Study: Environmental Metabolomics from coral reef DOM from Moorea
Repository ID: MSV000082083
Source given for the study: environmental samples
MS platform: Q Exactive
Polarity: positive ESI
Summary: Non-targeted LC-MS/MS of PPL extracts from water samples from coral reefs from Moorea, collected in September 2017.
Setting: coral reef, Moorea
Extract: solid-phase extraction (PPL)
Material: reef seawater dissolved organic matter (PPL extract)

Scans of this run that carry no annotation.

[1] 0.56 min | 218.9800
134.9990	12
162.9940	11
172.9783	14
182.9621	6
190.9889	69
200.9732	100

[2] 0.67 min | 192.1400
82.0140	2
100.0245	4
100.0758	2
110.0089	5
119.0493	37
119.9938	2
128.0194	29
133.0651	3
146.0298	4
174.1268	2
174.1488	2
192.1385	100

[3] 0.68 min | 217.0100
82.0140	7
100.0244	17
114.0401	5
129.0183	10
140.9704	5
145.9757	5
161.9402	5
163.9865	100
170.9809	5
179.9508	5
181.9970	46
188.9917	6
193.9970	89
212.0077	55
217.0129	4

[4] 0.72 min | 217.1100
82.0140	7
100.0244	16
114.0401	6
129.0183	8
163.9865	100
170.9812	5
181.9970	47
188.9916	5
193.9971	93
212.0077	57

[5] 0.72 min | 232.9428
120.9268	8
129.0035	16
138.9373	6
143.0192	12
147.0142	15
150.8892	51
155.0191	11
159.0141	11
168.9480	18
173.0298	13
186.9587	85
191.9156	12
204.9693	53
209.9265	68
209.9747	15
218.9845	9
227.9371	100
227.9839	7

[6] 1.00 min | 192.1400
100.0758	7
119.0493	93
128.0195	6
192.1385	100

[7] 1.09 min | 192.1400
100.0758	5
119.0493	83
119.9937	5
192.1385	100

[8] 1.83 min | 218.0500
190.0502	100

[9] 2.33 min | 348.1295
83.0130	9
83.0493	14
84.0446	7
98.0603	9
99.0443	11
101.0234	22
101.0598	7
110.0602	8
111.0080	31
111.0443	100
128.0712	12
129.0182	11
143.0342	40
152.0709	73
170.0817	14
188.0921	24
330.1415	8
348.1342	77

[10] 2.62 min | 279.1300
149.0236	5
188.0946	16
229.0978	8
233.1304	8
247.1082	100
261.1243	21

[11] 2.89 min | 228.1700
83.0857	4
100.1121	100
101.1154	91
210.1684	61

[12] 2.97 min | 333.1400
229.1347	12
241.0996	10
242.1048	10
255.1117	5
273.1246	13
275.1105	23
289.1550	8
301.1180	100
315.0135	5
315.0956	5
315.1336	15

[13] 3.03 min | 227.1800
83.0857	5
100.1122	100
156.0116	5
167.0344	6
167.0705	10
181.0883	5
209.0089	5
209.0573	5
209.0813	7
209.1653	33

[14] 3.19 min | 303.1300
215.1199	6
243.1132	100
271.1078	43
285.1228	5
303.1345	69

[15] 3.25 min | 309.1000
151.0392	18
165.0550	5
193.0498	32
207.0655	7
221.0449	5
235.0604	92
249.0752	4
265.0345	9
277.0707	100
291.0968	5
291.1333	7
309.0998	7

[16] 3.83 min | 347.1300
129.0185	2
241.0976	6
242.1053	2
255.1134	1
283.1080	2
289.1260	28
315.1341	32
347.1310	100

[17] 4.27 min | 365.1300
245.0930	6
255.0768	13
260.0793	6
261.0872	5
269.0925	8
273.0873	21
287.1027	17
297.0871	12
301.1174	4
305.1130	9
315.0975	31
329.1131	33
333.1084	67
347.1242	100
365.1343	92

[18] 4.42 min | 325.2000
97.0649	40
101.0598	73
103.0391	100
105.0700	39
115.0755	50
119.0856	46
123.0804	39
133.0861	58
133.1012	46
145.1014	40
161.0965	52
163.0758	44
163.1119	90
191.0702	41
207.1015	63
265.0346	41
293.1479	39
307.1227	47

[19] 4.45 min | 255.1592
85.0286	16
109.1013	18
121.0649	10
121.1013	19
125.0598	18
133.1013	23
135.0806	11
135.1170	11
137.0963	11
163.0756	12
177.0913	18
177.1275	22
179.1068	12
181.0862	37
195.1376	19
219.1382	28
237.1487	100
255.1575	59

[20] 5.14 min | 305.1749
129.0184	100
131.0858	34
143.0858	34
145.1014	39
157.1015	56
171.1171	35
183.1170	35
185.0812	43
185.1329	46
195.1175	43
199.1120	33
209.1331	59
213.1277	60
227.1436	66
245.1522	31
255.1388	61
273.1497	39
287.1651	48

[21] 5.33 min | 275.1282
93.0701	54
105.0700	73
119.0858	91
133.1014	81
145.1014	62
147.0808	77
157.1016	60
159.1172	83
161.0965	83
169.1009	64
187.1120	82
197.1332	61
211.1487	57
212.0643	86
215.1078	64
215.1434	63
229.1584	80
257.1541	100

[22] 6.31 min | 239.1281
85.0286	79
95.0856	47
97.0649	39
107.0857	49
119.0856	45
125.0962	95
133.1013	41
137.0963	93
139.0755	39
147.0807	35
161.0963	84
163.0756	40
179.0709	35
179.1069	100
207.0654	35
207.1016	40
221.1172	90
239.1262	91

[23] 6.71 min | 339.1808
109.0649	12
119.0858	12
147.0806	16
151.0755	14
157.1012	12
183.1168	14
187.0755	13
197.1327	19
215.1434	16
225.1278	19
229.1225	14
243.1382	30
253.1226	13
261.1487	28
271.1332	27
289.1429	18
321.1696	12
339.1780	100

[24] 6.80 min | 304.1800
149.0964	6
159.0808	8
163.0757	6
177.0913	34
187.0756	8
191.1071	5
195.1018	6
205.0863	18
209.1178	21
219.1024	4
223.0968	15
237.1126	100
255.1231	10
269.1388	10
272.1109	7
287.1485	5

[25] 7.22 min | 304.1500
147.0443	23
149.0600	15
177.0913	5
197.1328	13
208.0886	5
223.1124	100
225.1278	43
237.1126	7
241.1227	29
255.1230	5
269.1174	59
287.1279	87

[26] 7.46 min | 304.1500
147.0443	55
149.0599	13
173.0600	4
197.1327	5
209.1175	4
223.1122	75
225.1277	4
241.1226	43
269.1173	45
287.1278	100

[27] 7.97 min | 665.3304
343.1523	100
344.1555	14
345.1647	22

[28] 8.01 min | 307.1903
105.0700	44
107.0857	42
131.0858	51
133.1014	42
145.1014	44
157.1015	44
159.1174	42
161.0964	50
169.1015	44
197.1329	80
211.1486	75
215.1440	44
229.1593	73
239.1435	46
257.1537	82
275.1640	83
289.1797	81
307.1887	100

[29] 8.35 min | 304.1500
147.0441	100
149.0598	10
173.0598	4
223.1120	52
241.1224	57
269.1172	26
287.1276	68

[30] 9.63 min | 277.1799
81.0701	30
109.1013	30
119.0857	34
133.1013	33
143.0858	28
145.1014	30
149.0963	33
157.1014	45
161.0962	35
185.1327	62
199.1483	81
203.1434	31
217.1238	40
217.1589	100
227.1432	44
245.1175	31
245.1539	56
259.1694	49

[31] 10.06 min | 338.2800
187.1482	10
197.1325	8
211.1482	6
215.1432	6
229.1588	6
257.1536	7
271.1691	5
289.1797	100
338.2842	89

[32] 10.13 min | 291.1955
95.0856	10
107.0856	11
119.0856	13
121.1013	12
143.0856	10
145.1013	22
157.1014	20
159.1170	13
171.1170	16
185.1327	13
199.1484	14
213.1640	39
231.1746	32
241.1589	22
249.1851	89
259.1693	100
273.1850	12
291.1982	91

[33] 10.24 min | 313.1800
95.0855	26
105.0700	29
109.1013	28
119.0856	25
131.0856	22
143.0858	30
145.1013	28
157.1013	33
159.1170	27
169.1012	29
171.1171	26
183.1170	39
197.1327	41
239.1798	25
253.1949	37
267.1744	42
295.1693	46
313.1783	100

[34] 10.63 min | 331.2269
81.0701	35
95.0856	33
105.0700	40
107.0856	38
109.1013	100
119.0856	38
131.0856	32
143.0857	39
145.1013	47
157.1014	39
159.1170	33
169.1013	28
171.1170	38
183.1169	28
197.1326	53
253.1952	39
281.1900	37
299.2003	63

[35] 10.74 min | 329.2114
109.1013	52
143.0856	37
145.1014	31
157.1014	49
159.1171	36
169.1013	34
171.1170	36
183.1169	32
195.1170	55
197.1327	30
209.1327	42
213.1277	30
251.1796	57
269.1899	56
279.1742	33
297.1849	100
311.2010	32
329.2092	95

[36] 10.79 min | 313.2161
81.0701	19
109.0649	20
109.1013	45
119.0857	18
143.0857	22
145.1013	20
155.0857	25
157.1014	23
169.1014	26
171.1171	25
183.1170	26
197.1327	46
203.1434	18
211.1483	22
225.1278	19
253.1952	52
281.1899	57
313.2147	100

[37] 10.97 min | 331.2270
99.0805	25
109.0649	27
109.1014	50
145.1014	25
157.1014	24
159.1172	23
171.1171	24
183.1171	24
197.1327	40
201.1275	30
215.1434	24
225.1279	25
243.1384	69
253.1952	33
271.2057	26
281.1900	44
299.2006	100
331.2241	62

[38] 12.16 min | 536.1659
91.0575	11
149.0454	14
167.0557	29
221.0847	4
239.0952	10
281.0511	11
283.0309	8
299.0617	100
344.9773	15
359.0298	9
415.0366	14
503.1068	5

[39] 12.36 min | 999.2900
91.0575	78
149.0451	15
167.0558	31
223.0638	17
225.0433	24
268.9776	11
281.0509	12
285.0098	74
286.0102	26
299.0617	70
300.0622	32
355.0706	100
356.0714	60
359.0292	72
360.0295	39
371.1018	23
429.0894	25
430.0899	22

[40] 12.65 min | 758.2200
91.0575	28
149.0452	15
167.0559	28
221.0856	7
225.0437	18
239.0953	26
281.0515	14
283.0310	6
285.0091	9
299.0620	100
341.0208	4
344.9768	14
355.0696	13
359.0297	34
415.0355	9
429.0919	10

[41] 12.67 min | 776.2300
91.0575	45
149.0452	11
167.0557	20
223.0641	27
225.0433	24
268.9785	8
281.0510	11
285.0099	57
297.0825	8
299.0617	81
341.0184	7
355.0706	100
359.0292	57
371.1020	30
373.0812	8
415.0377	6
429.0895	27
445.1219	6

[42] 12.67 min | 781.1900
91.0576	15
167.0558	4
225.0632	3
285.0101	4
287.0077	7
299.0616	6
300.0626	4
301.0605	11
302.0604	4
355.0711	4
356.0719	4
357.0693	11
358.0677	13
359.0703	4
360.0285	3
361.0243	6
362.0298	4
781.1887	100

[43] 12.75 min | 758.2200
91.0576	32
149.0452	19
167.0558	35
221.0850	9
225.0435	22
239.0954	25
281.0514	14
283.0309	6
285.0101	10
299.0619	100
341.0178	5
344.9772	15
355.0707	13
359.0294	37
415.0377	13
429.0896	11
503.1092	6

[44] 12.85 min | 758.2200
91.0575	32
149.0452	21
167.0557	35
221.0847	10
225.0434	21
239.0953	23
281.0510	15
283.0309	6
285.0099	12
299.0618	100
341.0184	4
344.9771	17
355.0705	14
359.0292	38
415.0374	14
429.0894	12
503.1086	6

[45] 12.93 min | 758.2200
91.0575	27
149.0451	19
167.0557	32
221.0848	9
225.0433	20
239.0953	23
281.0509	14
283.0305	5
285.0097	11
299.0617	100
344.9771	15
355.0705	14
359.0291	37
415.0374	14
429.0894	12
503.1082	7

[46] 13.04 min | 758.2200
91.0575	29
149.0451	21
167.0558	31
221.0849	9
225.0435	18
239.0954	24
281.0512	12
283.0304	5
285.0100	11
299.0618	100
344.9774	16
355.0710	13
359.0294	38
415.0369	13
429.0893	12
503.1078	6

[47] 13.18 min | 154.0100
84.9600	100
89.0021	16
89.9509	9
90.0009	38
90.0196	7
99.0062	8
99.9871	28
101.0115	34
102.9706	19
112.9669	78
112.9784	23
113.0170	8
113.9639	22
117.9980	11
119.9573	9
130.9777	19
130.9892	15
141.9591	15

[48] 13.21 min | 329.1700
98.9843	3
129.0184	10
157.0135	3
179.0685	7
208.8834	25
226.8941	21
236.8785	17
246.8625	4
254.8889	12
264.8731	61
282.8836	23
287.8893	3
329.1729	100
